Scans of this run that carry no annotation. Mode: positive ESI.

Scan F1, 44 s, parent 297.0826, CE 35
```
61.0104 / 1
73.0468 / 29
91.0574 / 27
207.0319 / 1
209.0119 / 3
223.0278 / 3
225.0436 / 29
227.0229 / 6
229.0021 / 5
248.9879 / 1
265.0204 / 11
266.9998 / 82
268.9792 / 2
281.0518 / 42
283.0312 / 100
285.0106 / 3
```

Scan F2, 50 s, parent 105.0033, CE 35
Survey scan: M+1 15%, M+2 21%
```
58.9977 / 1
68.9820 / 9
86.9926 / 50
95.0490 / 1
105.0033 / 100
```

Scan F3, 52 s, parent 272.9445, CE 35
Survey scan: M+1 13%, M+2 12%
```
90.9766 / 100
118.9716 / 1
204.9573 / 13
```

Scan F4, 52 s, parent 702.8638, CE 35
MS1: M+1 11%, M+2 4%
```
90.9774 / 33
158.9655 / 42
226.9540 / 100
294.9423 / 8
362.8913 / 1
362.9032 / 2
362.9305 / 43
430.8835 / 1
430.9186 / 33
498.9070 / 4
566.8951 / 2
634.8838 / 1
```

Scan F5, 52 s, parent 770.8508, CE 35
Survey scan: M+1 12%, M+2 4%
```
90.9767 / 19
158.9642 / 36
226.9520 / 100
294.9395 / 4
362.9270 / 39
430.9145 / 42
498.9019 / 7
566.8892 / 4
634.8764 / 2
702.8637 / 2
```

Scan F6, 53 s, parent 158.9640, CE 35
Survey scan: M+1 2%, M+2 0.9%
```
88.0756 / 1
90.9765 / 100
131.1178 / 8
```

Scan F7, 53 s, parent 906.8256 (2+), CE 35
```
158.9642 / 20
226.9520 / 100
294.9395 / 5
362.9270 / 35
430.9144 / 37
498.9020 / 26
566.8892 / 25
634.8763 / 15
702.8640 / 9
770.8512 / 3
838.8378 / 2
906.8252 / 2
974.8125 / 2
1042.7988 / 1
```

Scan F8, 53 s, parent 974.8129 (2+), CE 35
```
158.9643 / 19
226.9521 / 100
294.9397 / 5
362.9274 / 36
430.9149 / 42
498.9027 / 16
566.8902 / 32
634.8776 / 20
702.8652 / 18
770.8527 / 8
838.8400 / 4
906.8270 / 4
974.8146 / 3
1042.8015 / 3
1110.7892 / 3
1178.7765 / 2
1246.7643 / 1
```

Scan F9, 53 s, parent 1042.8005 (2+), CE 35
```
158.9642 / 19
226.9519 / 100
227.9551 / 1
294.9395 / 6
362.9271 / 38
430.9146 / 39
498.9022 / 18
566.8895 / 23
634.8768 / 24
702.8646 / 24
770.8519 / 13
838.8390 / 7
906.8263 / 5
974.8138 / 5
1008.8067 / 1
1042.8005 / 6
1076.7932 / 1
1110.7878 / 5
1178.7747 / 5
1246.7626 / 4
1314.7493 / 2
1382.7356 / 2
```

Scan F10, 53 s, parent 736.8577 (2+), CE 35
```
158.9642 / 27
226.9520 / 100
227.9550 / 3
294.9396 / 5
362.9272 / 31
363.9305 / 2
430.9146 / 32
431.9179 / 2
498.9023 / 10
566.8898 / 11
567.8932 / 1
634.8770 / 9
702.8647 / 11
703.8679 / 1
770.8521 / 7
838.8391 / 4
906.8262 / 2
```

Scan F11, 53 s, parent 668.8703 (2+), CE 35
```
158.9642 / 29
226.9520 / 100
227.9552 / 3
294.9396 / 4
362.9272 / 29
363.9305 / 1
430.9146 / 28
431.9179 / 2
498.9023 / 9
566.8896 / 11
634.8770 / 8
702.8644 / 8
770.8517 / 3
838.8401 / 1
```

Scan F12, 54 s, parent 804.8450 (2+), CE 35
```
158.9641 / 25
226.9518 / 100
227.9550 / 3
294.9394 / 4
362.9269 / 30
363.9301 / 2
430.9143 / 34
431.9176 / 2
498.9020 / 11
566.8892 / 12
567.8926 / 1
634.8764 / 9
702.8641 / 12
703.8674 / 1
770.8512 / 11
771.8538 / 1
838.8383 / 9
839.8414 / 1
906.8254 / 5
974.8125 / 3
1042.7992 / 1
```

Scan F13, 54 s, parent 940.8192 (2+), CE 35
```
158.9641 / 22
226.9519 / 100
227.9551 / 2
294.9395 / 5
362.9271 / 33
363.9301 / 1
430.9145 / 38
431.9177 / 2
498.9022 / 14
566.8896 / 15
634.8768 / 11
702.8646 / 12
770.8518 / 11
838.8391 / 11
839.8422 / 1
906.8260 / 10
974.8138 / 9
1042.8007 / 8
1043.8057 / 1
1110.7881 / 7
1178.7749 / 4
1246.7640 / 2
```

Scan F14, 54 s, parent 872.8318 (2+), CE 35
```
158.9642 / 23
226.9519 / 100
227.9552 / 3
294.9396 / 5
362.9271 / 32
363.9303 / 2
430.9146 / 37
431.9178 / 2
498.9022 / 13
566.8896 / 12
634.8768 / 9
635.8807 / 1
702.8645 / 11
703.8677 / 1
770.8518 / 11
771.8553 / 1
838.8391 / 10
906.8259 / 9
907.8303 / 2
974.8137 / 6
1042.8007 / 4
1110.7880 / 2
```

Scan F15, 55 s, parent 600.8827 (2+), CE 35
```
158.9641 / 32
178.2785 / 1
178.2886 / 2
226.9518 / 100
227.9552 / 3
294.9394 / 4
362.9268 / 25
363.9305 / 1
430.9142 / 26
431.9175 / 1
498.9017 / 8
566.8889 / 9
634.8761 / 4
702.8638 / 3
```

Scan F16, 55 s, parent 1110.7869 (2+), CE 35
```
158.9642 / 19
226.9520 / 100
294.9396 / 6
362.9272 / 41
430.9147 / 44
498.9025 / 15
566.8900 / 22
634.8774 / 19
702.8650 / 29
770.8524 / 19
838.8398 / 11
906.8268 / 7
974.8148 / 5
1042.8015 / 6
1076.7958 / 2
1110.7889 / 7
1178.7764 / 6
1246.7644 / 6
1314.7509 / 5
1382.7383 / 4
1450.7257 / 3
1518.7120 / 1
```

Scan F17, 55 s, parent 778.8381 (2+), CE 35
```
158.9642 / 25
174.9382 / 8
226.9519 / 100
242.9259 / 51
294.9395 / 5
310.9135 / 4
362.9271 / 34
378.9010 / 15
430.9145 / 36
446.8885 / 15
498.9022 / 11
514.8760 / 5
566.8895 / 12
582.8635 / 6
634.8766 / 10
650.8508 / 4
702.8644 / 13
718.8379 / 5
770.8516 / 13
786.8250 / 4
838.8386 / 8
906.8258 / 5
```

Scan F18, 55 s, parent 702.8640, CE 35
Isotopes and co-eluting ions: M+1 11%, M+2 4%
```
90.9767 / 33
158.9642 / 40
226.9518 / 100
294.9394 / 7
362.9267 / 39
430.9141 / 30
498.9016 / 4
566.8890 / 2
634.8759 / 1
```

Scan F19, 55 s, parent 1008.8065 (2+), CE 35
```
158.9641 / 22
226.9518 / 100
227.9551 / 3
242.9258 / 3
294.9395 / 5
362.9271 / 36
430.9146 / 42
486.8105 / 3
498.9022 / 17
566.8897 / 18
622.7853 / 3
634.8771 / 14
702.8647 / 14
770.8521 / 10
838.8390 / 10
906.8264 / 11
974.8140 / 9
1042.8010 / 9
1110.7883 / 11
1178.7756 / 9
1246.7633 / 6
1314.7496 / 4
```

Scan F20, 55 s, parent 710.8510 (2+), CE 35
```
158.9641 / 27
174.9382 / 9
226.9518 / 100
227.9552 / 3
242.9257 / 53
294.9393 / 4
310.9133 / 4
362.9268 / 31
378.9007 / 14
430.9143 / 30
446.8882 / 14
498.9019 / 10
514.8757 / 5
566.8890 / 12
582.8634 / 5
634.8764 / 11
650.8505 / 5
702.8640 / 11
718.8381 / 4
770.8511 / 8
786.8249 / 3
838.8378 / 4
```

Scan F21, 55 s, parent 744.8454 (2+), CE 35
```
158.9642 / 26
174.9383 / 9
200.9525 / 15
226.9520 / 100
242.9259 / 53
294.9396 / 5
336.9278 / 9
362.9271 / 32
378.9011 / 14
430.9146 / 34
446.8886 / 13
472.9028 / 8
498.9022 / 11
514.8760 / 5
566.8898 / 13
582.8636 / 5
634.8768 / 10
650.8510 / 5
702.8646 / 14
718.8386 / 4
770.8516 / 10
838.8392 / 7
```

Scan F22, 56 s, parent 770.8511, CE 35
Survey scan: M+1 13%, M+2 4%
```
90.9767 / 20
158.9641 / 37
226.9518 / 100
294.9393 / 5
362.9268 / 44
430.9140 / 46
498.9014 / 7
566.8886 / 4
634.8752 / 1
702.8624 / 1
```

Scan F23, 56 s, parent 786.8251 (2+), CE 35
```
158.9641 / 17
174.9382 / 15
226.9518 / 58
242.9257 / 100
310.9133 / 8
362.9268 / 14
378.9005 / 48
408.7935 / 9
410.7910 / 8
430.9141 / 19
446.8881 / 54
446.9927 / 13
468.7493 / 11
468.9750 / 8
478.7784 / 6
514.8755 / 23
514.9799 / 8
536.7367 / 13
582.8629 / 9
604.7245 / 11
672.7112 / 19
740.6982 / 12
```

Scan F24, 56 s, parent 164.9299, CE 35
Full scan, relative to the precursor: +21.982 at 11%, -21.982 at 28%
```
62.9817 / 51
164.9302 / 100
```

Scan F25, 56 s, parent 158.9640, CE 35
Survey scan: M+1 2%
```
90.9766 / 100
```

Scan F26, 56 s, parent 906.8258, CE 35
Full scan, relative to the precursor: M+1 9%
```
158.9640 / 38
216.9229 / 14
226.9518 / 100
244.8708 / 44
246.8680 / 20
254.8997 / 24
283.0705 / 12
304.8269 / 19
312.8586 / 35
314.8556 / 18
322.8876 / 17
362.9272 / 26
430.9147 / 47
440.8019 / 16
498.7615 / 16
498.9025 / 19
508.7898 / 12
566.7490 / 31
574.7809 / 17
576.7773 / 25
634.7368 / 15
702.7238 / 20
```

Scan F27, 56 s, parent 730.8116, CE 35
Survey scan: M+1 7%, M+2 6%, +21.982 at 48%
```
90.9773 / 22
158.9654 / 15
186.9138 / 29
206.8958 / 15
216.9247 / 52
226.9537 / 26
244.8732 / 7
254.9019 / 100
283.0727 / 24
312.8613 / 7
322.8901 / 91
342.8720 / 8
390.8027 / 8
390.8783 / 21
400.8314 / 20
410.8606 / 11
458.7898 / 7
458.8665 / 41
468.8202 / 7
526.7783 / 9
526.8546 / 62
594.8428 / 14
```

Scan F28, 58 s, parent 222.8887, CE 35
```
62.9818 / 6
73.0469 / 6
91.0574 / 4
96.9219 / 6
151.0244 / 2
164.9302 / 100
191.0013 / 3
196.9754 / 2
207.0323 / 4
209.0119 / 52
210.9913 / 2
214.9861 / 2
```

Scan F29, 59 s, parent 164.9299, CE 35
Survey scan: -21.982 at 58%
```
62.9816 / 52
67.0542 / 1
81.0698 / 1
91.0542 / 1
95.0854 / 1
109.1012 / 1
119.0856 / 1
164.9301 / 100
```

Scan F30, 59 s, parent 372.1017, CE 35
```
73.0468 / 77
74.0463 / 14
74.0501 / 8
80.9478 / 13
82.9448 / 3
91.0573 / 41
92.0569 / 9
92.0606 / 5
149.0450 / 4
266.9994 / 3
267.9995 / 7
268.9785 / 11
269.9789 / 23
282.0522 / 5
284.0309 / 4
285.0099 / 37
286.0103 / 81
299.0622 / 3
300.0626 / 10
355.0702 / 5
356.0709 / 100
372.1022 / 2
```

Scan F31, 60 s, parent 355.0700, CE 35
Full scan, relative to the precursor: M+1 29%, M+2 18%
```
61.0105 / 3
73.0468 / 81
74.0464 / 15
74.0502 / 9
75.0260 / 2
79.0210 / 1
91.0574 / 89
92.0570 / 17
92.0607 / 11
93.0366 / 2
164.9301 / 7
180.9043 / 2
266.9993 / 3
267.9996 / 5
268.9788 / 15
269.9789 / 30
285.0102 / 42
286.0105 / 100
287.0078 / 2
303.0206 / 2
304.0214 / 4
340.0396 / 2
```

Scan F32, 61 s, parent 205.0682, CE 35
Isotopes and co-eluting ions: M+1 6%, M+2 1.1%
```
85.0759 / 1
176.9743 / 1
205.0684 / 100
```

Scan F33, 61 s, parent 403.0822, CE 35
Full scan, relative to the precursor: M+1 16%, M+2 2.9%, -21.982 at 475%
```
90.9766 / 1
104.9922 / 12
116.9922 / 4
119.0079 / 2
120.9872 / 20
131.9793 / 4
135.0028 / 4
147.0030 / 3
156.9872 / 2
159.0029 / 2
165.0135 / 2
177.0135 / 34
203.0527 / 1
205.0084 / 2
207.0241 / 1
225.0349 / 2
245.0636 / 2
267.0455 / 4
283.0703 / 5
305.0848 / 15
385.0726 / 1
403.0830 / 100
```

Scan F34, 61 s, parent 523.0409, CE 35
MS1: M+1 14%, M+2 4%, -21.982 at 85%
```
104.9924 / 3
116.9923 / 2
120.9873 / 9
135.0029 / 2
147.0031 / 1
159.0031 / 1
164.9301 / 2
165.0137 / 1
177.0137 / 16
205.0086 / 1
225.0351 / 2
267.0456 / 3
283.0703 / 3
305.0849 / 9
403.0829 / 100
523.0417 / 36
```

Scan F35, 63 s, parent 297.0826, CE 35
```
59.0604 / 42
61.0105 / 1
73.0468 / 32
75.0261 / 1
91.0574 / 23
131.1180 / 2
207.0325 / 1
209.0117 / 3
223.0276 / 2
225.0434 / 24
227.0226 / 4
229.0019 / 4
239.1064 / 21
248.9884 / 3
251.0038 / 2
265.0202 / 22
266.9995 / 77
268.9785 / 2
281.0515 / 100
283.0309 / 85
285.0101 / 3
297.0825 / 1
```

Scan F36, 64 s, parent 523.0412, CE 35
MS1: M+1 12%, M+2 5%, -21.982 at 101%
```
104.9923 / 4
116.9923 / 2
120.9873 / 10
135.0029 / 2
164.9301 / 2
165.0136 / 1
177.0136 / 16
205.0086 / 1
225.0349 / 1
267.0454 / 2
283.0703 / 3
305.0847 / 8
403.0827 / 100
523.0412 / 36
```

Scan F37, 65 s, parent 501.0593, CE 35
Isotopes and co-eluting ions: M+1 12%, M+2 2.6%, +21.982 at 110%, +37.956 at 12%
```
104.9924 / 3
116.9923 / 2
120.9873 / 8
135.0029 / 2
165.0136 / 1
177.0137 / 13
225.0349 / 2
267.0455 / 2
283.0703 / 2
305.0848 / 7
381.1007 / 1
403.0827 / 100
```

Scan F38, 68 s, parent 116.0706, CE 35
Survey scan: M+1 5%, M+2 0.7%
```
70.0651 / 100
116.0706 / 17
```

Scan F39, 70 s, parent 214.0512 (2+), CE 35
```
73.0283 / 11
74.0058 / 100
76.0214 / 54
84.0443 / 59
116.0164 / 19
120.0113 / 61
130.0498 / 59
130.5385 / 15
131.0451 / 10
136.9311 / 11
142.0320 / 22
144.0115 / 11
146.5248 / 31
153.5415 / 14
154.9417 / 14
162.0219 / 41
172.9521 / 20
177.0331 / 27
178.2860 / 17
179.0487 / 54
233.0593 / 39
308.0917 / 34
```

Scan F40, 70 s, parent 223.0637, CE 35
```
57.0698 / 3
73.0467 / 10
75.0259 / 5
75.0436 / 3
81.0698 / 3
91.0573 / 10
93.0364 / 8
93.0542 / 3
95.0854 / 6
109.1013 / 3
151.0242 / 3
164.9299 / 13
169.0349 / 3
170.9142 / 4
191.0010 / 6
192.9790 / 3
192.9979 / 4
196.9323 / 7
198.9716 / 3
207.0322 / 11
209.0117 / 100
211.0087 / 71
```

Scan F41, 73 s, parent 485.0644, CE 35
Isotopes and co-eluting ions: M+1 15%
```
142.9482 / 4
185.0423 / 11
203.0528 / 24
365.1059 / 100
485.0645 / 2
```

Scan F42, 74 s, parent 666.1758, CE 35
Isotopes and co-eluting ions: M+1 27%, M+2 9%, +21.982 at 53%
```
97.0282 / 2
112.0503 / 100
324.0594 / 35
```

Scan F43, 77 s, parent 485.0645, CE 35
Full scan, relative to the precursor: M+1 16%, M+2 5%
```
142.9481 / 4
185.0423 / 12
203.0528 / 23
365.1058 / 100
485.0649 / 1
```

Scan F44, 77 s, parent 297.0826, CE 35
```
59.0603 / 3
73.0467 / 29
91.0573 / 23
207.0325 / 1
209.0119 / 3
223.0277 / 3
225.0434 / 26
227.0227 / 5
229.0018 / 4
248.9891 / 3
265.0204 / 21
266.9997 / 79
268.9788 / 2
281.0517 / 100
283.0310 / 85
285.0105 / 3
```

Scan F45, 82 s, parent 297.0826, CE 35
```
61.0104 / 1
73.0467 / 31
91.0573 / 22
207.0318 / 1
209.0117 / 3
223.0278 / 3
225.0433 / 26
227.0226 / 5
229.0017 / 4
248.9888 / 3
251.0038 / 1
265.0203 / 21
266.9995 / 73
268.9788 / 2
281.0515 / 100
283.0309 / 81
285.0104 / 3
297.0848 / 1
```

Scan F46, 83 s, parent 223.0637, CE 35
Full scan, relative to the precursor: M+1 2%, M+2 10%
```
73.0467 / 15
75.0260 / 5
75.0435 / 3
81.0697 / 5
91.0542 / 3
91.0573 / 10
93.0368 / 5
93.0543 / 4
95.0854 / 4
105.0334 / 4
151.0244 / 3
153.0211 / 3
191.0008 / 8
192.9979 / 4
196.9325 / 4
196.9755 / 4
198.9725 / 3
205.8684 / 3
207.0322 / 12
209.0117 / 100
211.0089 / 76
212.9883 / 3
```

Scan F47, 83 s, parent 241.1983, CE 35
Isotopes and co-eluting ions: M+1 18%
```
57.0699 / 2
59.0311 / 2
62.9898 / 2
67.0541 / 2
75.0260 / 78
77.0418 / 2
81.0698 / 3
93.0365 / 100
95.0853 / 3
97.0646 / 2
109.1008 / 2
115.0573 / 8
119.0525 / 2
121.1013 / 2
129.0732 / 2
131.1178 / 3
142.9481 / 9
169.9333 / 2
213.1670 / 7
225.0434 / 10
227.0228 / 2
241.1986 / 42
```

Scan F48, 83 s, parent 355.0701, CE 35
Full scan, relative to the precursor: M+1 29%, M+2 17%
```
61.0102 / 2
62.9896 / 2
73.0467 / 73
74.0462 / 13
74.0500 / 8
75.0259 / 3
91.0573 / 98
92.0568 / 20
92.0606 / 12
93.0366 / 2
109.0678 / 1
266.9993 / 2
267.9991 / 4
268.9785 / 14
269.9787 / 32
271.9579 / 1
285.0098 / 42
286.0101 / 100
287.0062 / 1
303.0204 / 2
304.0209 / 7
340.0398 / 2
```

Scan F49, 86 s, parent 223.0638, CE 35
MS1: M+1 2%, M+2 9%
```
57.0698 / 3
67.0543 / 2
73.0467 / 15
75.0260 / 4
75.0436 / 4
81.0700 / 3
91.0545 / 2
91.0573 / 11
93.0365 / 5
95.0856 / 5
105.0334 / 3
151.0243 / 5
164.9297 / 2
171.0318 / 2
191.0008 / 6
192.9980 / 5
196.9327 / 3
196.9756 / 4
207.0324 / 11
209.0118 / 100
210.0132 / 2
211.0089 / 73
```

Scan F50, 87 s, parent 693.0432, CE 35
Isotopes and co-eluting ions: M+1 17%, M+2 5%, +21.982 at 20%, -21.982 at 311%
```
124.9376 / 10
142.9482 / 23
156.9986 / 3
196.9589 / 1
238.9699 / 2
256.9801 / 28
326.0023 / 2
369.0074 / 100
693.0405 / 4
```

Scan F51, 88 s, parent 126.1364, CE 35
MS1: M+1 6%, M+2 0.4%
```
58.0700 / 7
60.0746 / 10
60.0856 / 1
61.0920 / 26
62.0890 / 100
65.0867 / 14
84.9597 / 2
108.0443 / 2
126.1365 / 30
```

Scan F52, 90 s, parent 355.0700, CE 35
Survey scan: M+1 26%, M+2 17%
```
61.0104 / 3
62.9898 / 1
73.0469 / 79
74.0464 / 14
74.0502 / 10
75.0262 / 3
79.0211 / 1
91.0574 / 82
92.0570 / 17
92.0607 / 11
93.0367 / 1
266.9995 / 2
267.9999 / 3
268.9787 / 14
269.9790 / 30
285.0101 / 39
286.0104 / 100
303.0206 / 2
304.0210 / 4
340.0398 / 2
```

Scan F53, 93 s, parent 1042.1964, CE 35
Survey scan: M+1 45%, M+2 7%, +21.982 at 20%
```
136.0617 / 76
348.0708 / 100
```

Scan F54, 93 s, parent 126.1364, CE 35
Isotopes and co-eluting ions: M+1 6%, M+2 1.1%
```
53.0386 / 4
56.9649 / 2
58.0701 / 3
60.0745 / 11
61.0918 / 27
62.0887 / 100
65.0867 / 11
80.0494 / 5
84.9595 / 6
89.9398 / 2
98.0598 / 2
102.9964 / 2
108.0444 / 8
126.1365 / 55
```

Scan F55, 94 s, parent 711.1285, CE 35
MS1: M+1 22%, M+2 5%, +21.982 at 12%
```
97.0285 / 4
136.0619 / 100
152.0569 / 66
348.0709 / 76
364.0659 / 20
```

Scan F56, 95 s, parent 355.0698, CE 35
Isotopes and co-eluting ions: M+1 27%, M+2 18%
```
61.0104 / 3
73.0468 / 77
74.0464 / 15
74.0501 / 9
75.0261 / 2
79.0209 / 1
91.0574 / 84
92.0569 / 16
92.0607 / 10
93.0366 / 1
181.0276 / 1
227.0334 / 1
266.9995 / 3
267.9996 / 5
268.9789 / 14
269.9789 / 29
271.9579 / 1
285.0101 / 40
286.0104 / 100
303.0201 / 1
304.0213 / 4
340.0389 / 2
```

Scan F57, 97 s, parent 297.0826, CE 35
```
61.0105 / 2
73.0468 / 33
91.0574 / 25
207.0322 / 1
209.0117 / 4
223.0276 / 3
225.0433 / 27
227.0225 / 5
229.0017 / 5
248.9890 / 2
265.0200 / 24
266.9993 / 80
268.9787 / 3
281.0514 / 100
283.0306 / 81
285.0103 / 2
```

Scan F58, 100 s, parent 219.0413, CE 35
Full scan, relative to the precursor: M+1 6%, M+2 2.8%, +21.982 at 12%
```
54.8971 / 1
56.9532 / 2
58.0806 / 2
66.9287 / 1
93.0697 / 2
95.0856 / 2
103.8646 / 1
130.0498 / 2
136.9310 / 2
138.1743 / 2
149.1329 / 2
154.9416 / 4
159.1278 / 2
164.0727 / 2
172.9524 / 5
173.0357 / 2
203.1437 / 4
219.0416 / 100
```

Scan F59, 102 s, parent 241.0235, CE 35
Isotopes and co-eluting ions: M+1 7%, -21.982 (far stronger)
```
55.0542 / 2
59.0311 / 3
62.9816 / 4
67.0541 / 2
69.0700 / 3
75.0260 / 77
77.0417 / 2
81.0698 / 2
93.0366 / 100
95.0855 / 2
107.0380 / 7
115.0572 / 8
121.1013 / 2
134.9997 / 46
135.0330 / 2
135.1169 / 2
151.0281 / 5
177.9840 / 5
213.1673 / 7
223.1876 / 2
225.0437 / 3
241.0237 / 19
```

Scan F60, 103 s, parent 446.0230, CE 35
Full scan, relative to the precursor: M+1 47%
```
73.0467 / 16
87.9907 / 10
91.0573 / 14
106.0013 / 22
133.9631 / 7
149.0450 / 11
149.9914 / 22
150.0247 / 7
151.9737 / 13
152.0069 / 8
167.0554 / 7
170.0175 / 6
205.9812 / 61
222.0429 / 6
223.9920 / 100
312.0386 / 7
342.0191 / 7
356.0285 / 12
359.0294 / 12
360.0296 / 32
402.0340 / 30
430.0899 / 11
```

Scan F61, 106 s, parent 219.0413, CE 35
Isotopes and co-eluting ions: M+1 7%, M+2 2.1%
```
95.0492 / 1
111.8406 / 1
154.9420 / 1
173.0359 / 2
191.9821 / 1
201.0306 / 2
203.1430 / 1
219.0416 / 100
```

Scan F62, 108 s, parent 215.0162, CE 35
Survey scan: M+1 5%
```
57.0336 / 7
67.0541 / 10
81.0699 / 10
84.9598 / 6
87.0440 / 10
90.9514 / 6
95.0855 / 12
95.9797 / 6
98.9839 / 10
105.0453 / 7
109.1016 / 9
125.0713 / 8
127.0865 / 8
131.0511 / 7
132.0340 / 8
133.0403 / 7
137.0704 / 9
139.0155 / 9
152.0572 / 11
155.0817 / 12
155.1180 / 7
215.0163 / 100
```

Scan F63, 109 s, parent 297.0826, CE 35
```
73.0468 / 25
91.0573 / 28
209.0121 / 3
223.0279 / 3
225.0434 / 26
227.0227 / 6
229.0020 / 5
265.0203 / 10
266.9998 / 81
268.9791 / 2
281.0516 / 43
283.0311 / 100
285.0105 / 3
```

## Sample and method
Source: Homo sapiens
Instrument: Thermo Orbitrap Fusion Lumos Tribrid
Study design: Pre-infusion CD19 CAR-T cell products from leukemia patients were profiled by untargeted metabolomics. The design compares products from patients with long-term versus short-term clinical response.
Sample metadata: clinical group: leukemia; method: reversed-phase positive mode; material: pre-infusion CD19 CAR-T cells; sample source: CAR-T cells; outcome: Long term responders
Dataset: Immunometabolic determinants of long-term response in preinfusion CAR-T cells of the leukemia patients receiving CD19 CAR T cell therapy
